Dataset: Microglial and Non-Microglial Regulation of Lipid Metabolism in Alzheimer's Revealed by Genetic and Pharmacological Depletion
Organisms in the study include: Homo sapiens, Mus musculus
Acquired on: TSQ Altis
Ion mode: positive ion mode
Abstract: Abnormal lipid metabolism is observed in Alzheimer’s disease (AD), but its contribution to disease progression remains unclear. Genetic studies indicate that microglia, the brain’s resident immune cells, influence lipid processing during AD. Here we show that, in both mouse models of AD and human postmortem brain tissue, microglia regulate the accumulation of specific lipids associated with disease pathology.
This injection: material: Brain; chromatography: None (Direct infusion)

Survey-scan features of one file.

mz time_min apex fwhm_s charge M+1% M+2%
580.2 0.60 7.8e5 27 - - -
558.5 0.60 6.5e5 15 - - -
763.7 0.60 5.6e5 4 - - -
691.9 0.60 4.8e5 7 - - -
647.1 0.60 4.7e5 7 - - -
684.8 0.60 4.4e5 10 - - -
908.5 0.61 5.4e5 11 - - -
666.4 0.61 5.4e5 20 - - -
581.3 0.61 5.1e5 25 - - -
913.6 0.61 4.4e5 31 - - -
912.7 0.61 3.5e5 5 - - -
729.7 0.61 3.4e5 3 - - -
577.3 0.62 5.3e5 7 - - -
516.2 0.62 5.0e5 24 - - -
575.7 0.62 4.0e5 6 - - -
510.0 0.63 5.2e5 7 - - -
883.4 0.63 4.1e5 21 - - -
520.4 0.63 3.8e5 10 - - -
737.2 0.64 7.8e5 3 - - -
648.4 0.64 4.4e5 5 - - -
660.6 0.64 4.3e5 36 - - -
619.0 0.64 3.5e5 9 - - -
668.5 0.64 6.7e5 26 - - -
824.4 0.64 5.8e5 20 - - -
823.5 0.64 5.7e5 34 - - -
874.9 0.64 4.2e5 7 - - -
585.3 0.64 4.0e5 9 - - -
564.0 0.64 3.6e5 4 - - -
872.7 0.64 3.3e5 8 - - -
778.2 0.65 6.0e5 7 - - -
903.6 0.65 5.1e5 283 - - -
603.5 0.65 4.8e5 10 - - -
762.8 0.65 4.4e5 3 - - -
612.2 0.65 4.2e5 15 - - -
552.5 0.65 3.8e5 5 - - -
717.5 0.65 3.7e5 11 - - -
984.5 0.65 3.5e5 10 - - -
659.2 0.65 3.4e5 4 - - -
760.8 0.66 5.3e5 4 - - -
801.7 0.66 4.3e5 3 - - -
